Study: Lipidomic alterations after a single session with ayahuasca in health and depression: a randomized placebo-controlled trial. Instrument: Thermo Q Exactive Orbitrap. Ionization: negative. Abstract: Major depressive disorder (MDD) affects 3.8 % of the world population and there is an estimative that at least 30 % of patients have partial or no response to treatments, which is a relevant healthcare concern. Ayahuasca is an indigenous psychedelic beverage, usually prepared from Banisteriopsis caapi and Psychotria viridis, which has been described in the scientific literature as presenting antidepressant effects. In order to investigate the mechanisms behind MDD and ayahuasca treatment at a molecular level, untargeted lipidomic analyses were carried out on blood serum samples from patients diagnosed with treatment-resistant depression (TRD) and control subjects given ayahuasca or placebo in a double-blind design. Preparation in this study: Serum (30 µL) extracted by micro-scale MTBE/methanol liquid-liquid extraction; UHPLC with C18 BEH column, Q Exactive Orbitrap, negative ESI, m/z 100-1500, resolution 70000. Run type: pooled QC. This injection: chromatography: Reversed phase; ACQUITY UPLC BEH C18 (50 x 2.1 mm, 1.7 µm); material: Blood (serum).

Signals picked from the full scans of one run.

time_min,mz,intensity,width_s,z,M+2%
8.05,512.8378,8.1e4,4,-,-
8.05,717.4623,7.8e4,4,-,-
8.05,405.2132,7.7e4,7,-,-
8.05,345.1921,7.3e4,16,-,-
8.06,465.0336,1.7e5,6,-,-
8.06,449.0988,1.4e5,22,-,-
8.06,229.1080,1.0e5,36,-,-
8.06,475.2537,8.8e4,7,-,-
8.06,173.0455,8.7e4,45,-,-
8.07,157.0505,1.1e5,51,-,-
8.07,122.0329,1.1e5,64,-,-
8.07,213.0152,1.1e5,10,-,-
8.07,452.0734,9.6e4,12,-,-
8.09,418.9136,1.2e5,16,-,-
8.09,543.3206,9.7e4,6,-,-
8.09,200.9451,8.5e4,5,-,-
8.10,203.9907,1.4e5,16,-,-
8.10,377.0035,1.0e5,13,-,-
8.10,169.0170,9.2e4,26,-,-
8.10,182.9886,8.3e4,5,-,-
8.10,403.2331,8.1e4,9,-,-
8.11,840.5756,1.2e5,4,-,-
8.11,227.1290,1.1e5,24,-,-
8.11,358.9457,1.0e5,14,-,-
8.11,125.0431,7.8e4,9,-,-
8.12,659.5502,3.5e5,16,1,-
8.12,140.9725,1.4e5,29,-,-
8.12,178.0954,1.2e5,52,-,-
8.12,113.0608,1.1e5,11,-,-
8.12,461.2402,8.5e4,10,-,-
8.12,171.0663,8.4e4,8,-,-
8.12,215.1654,8.2e4,8,-,-
8.14,670.2974,1.4e5,5,-,-
8.14,243.1602,1.2e5,26,-,-
8.14,602.3094,1.1e5,5,-,-
8.14,425.0536,9.2e4,10,-,-
8.14,551.3431,8.0e4,5,-,-
8.14,517.3014,7.3e4,8,-,-
8.14,197.1184,7.1e4,5,-,-
8.15,844.6083,3.8e5,47,-,-
8.15,548.2574,3.2e5,29,-,-
8.15,437.0256,1.7e5,4,-,-
8.15,241.1808,1.4e5,8,-,-
8.15,463.2926,1.4e5,11,-,-
8.15,231.0872,7.9e4,5,-,-
8.16,168.0302,1.6e5,44,-,-
8.16,257.2396,1.3e5,27,-,-
8.16,403.2702,1.0e5,8,-,-
8.16,681.5780,9.4e4,6,-,-
8.16,419.2293,8.2e4,4,-,-
8.17,201.0769,1.4e5,29,-,-
8.17,431.2283,1.3e5,10,-,-
8.17,186.1136,1.1e5,20,-,-
8.17,390.2954,9.3e4,10,-,-
8.17,157.0056,8.5e4,5,-,-
8.18,126.9050,1.9e5,38,-,-
8.18,259.1554,1.4e5,11,-,-
8.18,141.0921,1.3e5,15,-,-
8.18,224.0233,1.1e5,10,-,-
8.18,253.1444,9.8e4,4,-,-
8.18,341.1961,8.0e4,4,-,-
8.20,168.0196,1.5e5,38,-,-
8.20,549.2592,1.4e5,7,-,-
8.20,415.2332,1.1e5,29,-,-
8.20,371.1703,9.9e4,10,-,-
8.20,154.0146,8.6e4,7,-,-
8.20,224.9929,8.4e4,4,-,-
8.21,248.0800,2.0e5,13,-,-
8.21,227.1653,1.8e5,47,-,-
8.21,241.1445,1.4e5,36,-,-
8.21,283.1918,1.3e5,21,-,-
8.21,377.0036,1.3e5,4,-,-
8.21,276.9430,1.2e5,7,-,-
8.21,789.6132,1.1e5,6,-,-
8.21,227.1289,1.0e5,8,-,-
8.21,149.0608,1.0e5,7,-,-
8.21,303.1448,9.6e4,10,-,-
8.21,471.2629,9.1e4,9,-,-
8.22,141.0112,3.2e5,30,-,-
8.22,857.5198,2.5e5,4,1,-
8.22,330.8928,1.2e5,9,-,-
8.22,671.2947,1.1e5,6,-,-
8.22,116.0799,1.1e5,5,-,-
8.22,158.9889,1.1e5,10,-,-
8.23,228.2050,2.0e5,37,-,-
8.23,763.5881,1.6e5,27,-,-
8.23,203.0292,1.4e5,10,-,-
8.23,209.0043,1.4e5,23,-,-
8.23,474.8527,1.3e5,6,-,-
8.23,100.9337,9.8e4,6,-,-
8.25,845.6101,2.4e5,27,-,-
8.25,465.0319,2.2e5,8,1,-
8.25,373.1866,2.0e5,22,-,-
8.25,343.1760,1.2e5,24,-,-
8.25,557.2990,1.1e5,10,-,-
8.25,155.1077,1.0e5,13,-,-
8.26,731.4779,1.7e5,9,-,-
8.26,532.2869,1.6e5,15,-,-
8.26,327.1806,1.4e5,32,-,-
8.26,171.0200,1.3e5,10,-,-
8.26,440.2503,1.1e5,11,-,-
8.26,495.4418,1.1e5,4,-,-
8.26,366.2699,9.5e4,11,-,-
8.27,833.5191,2.2e5,4,-,-
8.27,215.0925,1.8e5,26,-,-
8.27,139.0071,1.6e5,17,-,-
8.27,407.2933,1.5e5,7,-,-
8.27,213.0155,1.5e5,9,-,-
8.27,327.2541,1.4e5,23,-,-
8.27,271.1191,1.3e5,9,-,-
8.27,599.2155,1.3e5,7,-,-
8.27,141.0244,1.3e5,18,-,-
8.27,137.0247,1.3e5,18,-,-
8.27,217.1080,1.2e5,32,-,-
8.28,842.5919,4.4e5,35,1,-
8.28,125.0431,1.2e5,15,-,-
8.28,302.9989,1.1e5,9,-,-
8.30,660.5539,1.5e5,6,-,-
8.30,159.1026,1.1e5,16,-,-
8.30,176.9810,9.3e4,10,-,-
8.31,276.9433,1.6e5,4,-,-
8.31,173.0455,1.3e5,12,-,-
8.31,378.0590,1.1e5,20,-,-
8.31,191.1079,1.0e5,7,-,-
8.31,274.9622,1.0e5,9,-,-
8.32,465.0468,3.5e5,19,-,-
8.32,202.0296,2.3e5,14,-,-
8.32,199.0456,2.2e5,29,-,-
8.32,841.5773,1.9e5,16,-,-
8.32,280.2364,1.7e5,16,-,-
8.32,113.0608,1.1e5,5,-,-
8.32,301.0109,9.9e4,9,-,-
8.32,171.0664,9.7e4,7,-,-
8.33,329.1605,1.7e5,24,-,-
8.33,209.9342,1.5e5,6,-,-
8.33,317.1968,1.1e5,4,-,-
8.33,224.9929,9.2e4,7,-,-
8.34,816.5760,1.8e5,18,-,-
8.34,377.0034,1.5e5,6,-,-
8.34,357.1919,1.4e5,27,-,-
8.34,259.1188,1.4e5,15,-,-
8.34,192.1395,1.1e5,8,-,-
8.34,241.1808,1.1e5,4,-,-
8.34,448.2914,9.4e4,8,-,-
8.34,687.5428,8.7e4,8,-,-
8.36,137.0274,3.0e5,4,-,-
8.36,466.0425,1.6e5,9,-,-
8.36,466.4334,1.5e5,23,-,-
8.36,543.3202,1.4e5,11,-,-
8.36,473.2821,1.0e5,10,-,-
8.36,139.0231,8.9e4,8,-,-
8.37,245.9972,1.7e5,4,-,-
8.37,434.9328,1.6e5,23,-,-
8.37,551.3431,1.6e5,9,-,-
8.37,178.1237,1.4e5,37,-,-
8.37,588.3068,1.1e5,24,-,-
8.37,285.2074,1.1e5,22,-,-
8.38,183.0330,1.7e5,33,-,-
8.38,351.2207,1.7e5,54,-,-
8.38,141.0624,1.5e5,7,-,-
8.38,174.9925,1.2e5,21,-,-
8.38,367.2613,1.1e5,9,-,-
8.38,147.9630,9.4e4,6,-,-
8.39,446.2607,1.7e5,8,-,-
8.39,300.2627,1.7e5,37,-,-
8.39,298.2468,1.6e5,25,-,-
8.39,691.3393,1.3e5,8,-,-
8.39,323.2203,1.2e5,7,-,-
8.39,280.9744,1.1e5,5,-,-
8.40,418.9136,2.3e5,10,-,-
8.40,203.0294,1.5e5,10,-,-
8.40,412.8960,1.5e5,16,-,-
8.40,330.8927,1.3e5,19,-,-
8.40,535.4717,1.3e5,5,-,-
8.42,438.2778,1.8e5,15,-,-
8.42,285.0263,1.6e5,26,-,-
8.42,487.2097,1.6e5,29,-,-
8.42,227.1286,1.3e5,6,-,-
8.42,447.3346,1.2e5,15,-,-
8.42,418.9683,1.0e5,5,-,-
8.43,492.2467,3.2e5,70,-,-
8.43,481.2226,2.7e5,6,-,-
8.43,199.1340,1.6e5,22,-,-
8.43,141.0614,1.6e5,46,-,-
8.43,333.1558,1.3e5,7,-,-
8.43,203.9828,8.3e4,11,-,-
8.43,113.0245,7.7e4,6,-,-
8.44,503.2129,4.3e5,5,-,-
8.44,506.2434,3.9e5,8,-,-
8.44,242.1762,2.1e5,15,-,-
8.44,621.2619,1.8e5,9,-,-
8.44,648.5137,1.7e5,4,-,-
8.44,431.2280,1.6e5,10,-,-
8.44,387.2737,1.6e5,3,-,-
8.44,319.0337,1.5e5,32,-,-
8.44,671.2947,1.5e5,6,-,-
8.44,463.3280,1.4e5,16,-,-
8.44,496.8894,1.3e5,7,-,-
8.44,412.9514,1.2e5,10,-,-
8.44,122.0328,1.2e5,11,-,-
8.44,378.0587,1.1e5,5,-,-
8.44,276.9428,1.1e5,5,-,-
8.44,113.0608,1.1e5,4,-,-
8.45,141.0111,2.9e5,12,-,-
8.45,168.0302,1.6e5,7,-,-
8.45,405.2133,1.2e5,5,-,-
8.45,100.9336,1.2e5,13,-,-
8.45,327.2539,1.2e5,15,-,-
8.45,227.0925,1.2e5,6,-,-
8.45,466.0338,1.0e5,8,-,-
8.47,407.2653,2.6e5,31,-,-
8.47,460.3305,2.2e5,26,-,-
8.47,299.1865,1.1e5,10,-,-
8.47,315.1809,1.0e5,6,-,-
8.48,242.2208,2.4e5,25,-,-
8.48,239.1289,1.9e5,10,-,-
8.48,466.5787,1.8e5,18,-,-
8.48,415.2331,1.6e5,13,-,-
8.48,123.9020,1.3e5,12,-,-
8.49,411.3483,2.2e5,23,-,-
8.49,336.9099,2.2e5,28,-,-
8.49,377.0037,1.9e5,9,-,-
8.49,449.0989,1.5e5,7,-,-
8.50,687.5724,2.3e5,20,-,-
8.50,200.1738,1.2e5,3,-,-
8.50,423.2601,1.1e5,7,-,-
8.51,466.3375,2.7e5,6,-,-
8.51,270.2523,1.9e5,24,-,-
8.51,209.0043,1.7e5,36,-,-
8.51,375.1664,1.1e5,5,-,-
8.53,215.1290,1.9e5,32,-,-
8.53,567.2239,1.4e5,15,-,-
8.53,413.2215,1.4e5,11,-,-
8.54,269.0135,1.2e5,5,-,-
8.55,816.5750,2.6e5,5,-,-
8.55,162.0197,2.2e5,26,-,-
8.55,565.2677,2.0e5,15,-,-
8.55,267.2331,1.9e5,18,-,-
8.55,418.3249,1.4e5,6,-,-
8.55,149.0607,1.2e5,8,-,-
8.55,280.2362,1.1e5,7,-,-
8.55,465.1652,1.1e5,7,-,-
8.55,176.9812,1.0e5,7,-,-
8.56,446.2608,2.0e5,32,-,-
8.56,302.9989,1.5e5,16,-,-
8.56,173.0455,1.4e5,6,-,-
8.56,156.0050,1.4e5,25,-,-
8.56,255.1241,1.3e5,15,-,-
8.56,203.0296,1.3e5,8,-,-
8.56,489.3176,1.3e5,4,-,-
8.56,134.8653,9.5e4,6,-,-
8.57,137.0275,4.2e5,14,-,-
8.57,465.5827,3.6e5,15,-,-
8.57,337.2361,3.3e5,47,-,-
8.57,466.2653,2.1e5,40,-,-
8.57,345.1555,1.8e5,30,-,-
8.57,201.0768,1.7e5,14,-,-
8.57,586.3339,1.7e5,9,-,-
8.57,174.9925,1.4e5,4,-,-
8.57,685.6009,1.3e5,8,-,-
8.57,403.1967,1.3e5,13,-,-
8.59,228.0454,2.5e5,20,-,-
8.59,424.3871,1.6e5,7,-,-
8.59,299.1498,1.6e5,45,-,-
8.59,184.0978,1.2e5,5,-,-
8.60,364.9856,1.8e5,23,-,-
8.60,125.0972,1.7e5,27,-,-
8.60,660.5534,1.6e5,15,-,-
8.60,396.9836,1.4e5,22,-,-
8.61,445.2668,3.5e5,7,-,-
8.61,216.9874,1.3e5,6,-,-
8.61,328.9588,1.1e5,7,-,-
8.62,855.5916,3.3e5,12,-,-
8.62,465.5665,3.1e5,9,-,-
8.62,778.5874,3.0e5,9,-,-
8.62,485.2136,1.9e5,37,-,-
8.62,271.2281,1.7e5,17,-,-
8.62,495.4422,1.7e5,5,-,-
8.62,282.2523,1.6e5,37,-,-
8.62,765.2869,1.5e5,8,-,-
8.62,221.9994,1.4e5,8,-,-
8.62,390.2965,1.4e5,7,-,-
8.62,394.9810,1.4e5,6,-,-
8.62,689.3628,1.4e5,6,-,-
8.64,217.0136,3.5e5,28,-,-
8.64,434.9329,2.5e5,27,-,-
8.64,463.2931,2.1e5,28,-,-
8.64,665.3160,1.8e5,7,-,-
8.64,357.1917,1.8e5,12,-,-
8.64,717.4626,1.8e5,25,-,-
8.64,140.9724,1.7e5,55,-,-
8.64,194.9887,1.5e5,33,-,-
8.64,203.9908,1.4e5,7,-,-
8.64,487.2094,1.3e5,11,-,-
8.65,239.1287,1.3e5,3,-,-
8.66,291.0078,1.9e5,20,-,-
8.66,627.3411,1.9e5,12,-,-
8.66,561.3256,1.9e5,8,-,-
8.66,300.2626,1.8e5,21,-,-
8.66,229.1079,1.6e5,9,-,-
8.66,141.0531,1.1e5,7,-,-
8.67,835.5346,2.6e5,8,1,-
8.67,253.2174,2.5e5,12,-,-
8.67,551.3438,2.0e5,9,-,-
8.67,116.0799,1.1e5,20,-,-
8.68,141.0114,3.4e5,33,-,-
8.68,417.3407,3.3e5,7,-,-
8.68,473.2823,1.8e5,7,-,-
8.68,201.0769,1.6e5,17,-,-
8.70,484.2645,3.3e5,36,-,-
8.70,423.3842,3.1e5,39,-,-
8.70,515.2812,2.7e5,15,-,-
8.70,731.4773,2.2e5,21,-,-
8.70,313.1652,2.1e5,18,-,-
8.70,694.2480,2.1e5,62,-,-
8.70,168.0196,1.7e5,27,-,-
8.70,203.0292,1.5e5,4,-,-
8.71,522.2384,2.2e5,19,-,-
8.71,378.0592,1.7e5,7,-,-
8.71,845.6752,1.6e5,10,-,-
8.71,529.2690,1.3e5,7,-,-
8.71,633.4942,1.3e5,8,-,-
8.71,224.0233,1.2e5,28,-,-
8.71,178.0952,1.1e5,7,-,-
8.71,117.0558,1.1e5,7,-,-
8.72,317.1605,2.7e5,30,-,-
8.72,372.3041,2.7e5,4,-,-
8.72,621.2078,2.6e5,35,-,-
8.72,359.1709,2.2e5,11,-,-
8.72,637.3057,2.2e5,14,-,-
8.72,517.2800,2.0e5,9,-,-
8.72,343.1761,1.8e5,14,-,-
8.72,203.9827,1.8e5,15,-,-
8.72,517.3016,1.5e5,12,-,-
8.72,691.3383,1.3e5,3,-,-
8.72,225.1131,1.3e5,12,-,-
8.72,628.3427,1.1e5,5,-,-
8.73,548.3141,2.9e5,23,-,-
8.73,793.5680,2.4e5,36,-,-
8.73,537.4876,1.9e5,34,-,-
8.73,345.1557,1.5e5,6,-,-
8.73,157.0506,1.5e5,16,-,-
8.73,681.3024,1.5e5,9,-,-
8.73,356.9647,1.4e5,6,-,-
8.73,239.1289,1.2e5,5,-,-
8.74,243.1603,1.6e5,11,-,-
8.74,298.1566,1.5e5,38,-,-
8.74,375.2028,1.5e5,45,-,-
8.74,192.1395,1.5e5,9,-,-
8.74,241.1445,1.2e5,18,-,-
8.76,325.3113,4.2e5,34,-,-
8.76,391.3057,3.7e5,29,-,-
8.76,691.5605,3.0e5,41,-,-
8.76,840.5760,2.8e5,49,1,-
8.76,647.5120,2.6e5,12,-,-
8.76,625.2870,2.5e5,23,-,-
8.76,698.3292,2.2e5,64,-,-
8.76,693.3017,2.0e5,30,-,-
8.76,839.5738,2.0e5,10,-,-
8.76,495.4419,2.0e5,9,-,-
8.76,369.3013,2.0e5,48,-,-
8.76,592.3215,2.0e5,13,-,-
8.76,116.5793,1.8e5,68,-,-
8.76,932.5687,1.5e5,5,-,-
8.76,803.2626,1.4e5,6,-,-
8.76,343.2126,1.0e5,9,-,-
8.77,693.2473,4.3e5,35,-,-
8.77,387.0260,3.7e5,11,-,-
8.77,180.0666,2.3e5,42,-,-
8.77,643.3567,2.2e5,4,-,-
8.77,425.3646,1.8e5,6,-,-
8.77,183.0330,1.8e5,9,-,-
8.77,418.9136,1.6e5,9,-,-
8.77,127.0400,1.5e5,18,-,-
8.77,245.9972,1.5e5,4,-,-
8.77,202.9969,1.5e5,21,-,-
8.77,203.9908,1.5e5,9,-,-
8.77,433.3169,1.5e5,13,-,-
8.77,229.1081,1.2e5,16,-,-
8.77,116.0800,1.1e5,7,-,-
8.78,391.3158,3.1e5,25,-,-
8.78,525.3094,2.8e5,38,-,-
8.78,408.2863,1.4e5,15,-,-
8.78,259.1555,1.2e5,4,-,-
8.78,125.0971,1.2e5,9,-,-
8.79,580.3390,4.3e5,6,-,-
8.79,544.2312,3.1e5,14,-,-
8.79,300.0810,2.2e5,35,-,-
8.79,495.3177,1.5e5,15,-,-
8.79,173.0820,1.5e5,10,-,-
8.79,535.3864,1.3e5,6,-,-
8.80,465.0477,4.3e5,18,-,-
8.80,465.3613,3.6e5,31,-,-
8.80,356.9649,2.1e5,9,-,-
8.80,603.3065,2.0e5,18,-,-
8.80,401.2186,1.7e5,36,-,-
8.80,581.5148,1.7e5,7,-,-
8.80,845.6113,1.4e5,6,-,-
8.80,248.0798,1.2e5,4,-,-
8.82,297.2800,2.6e5,98,-,-
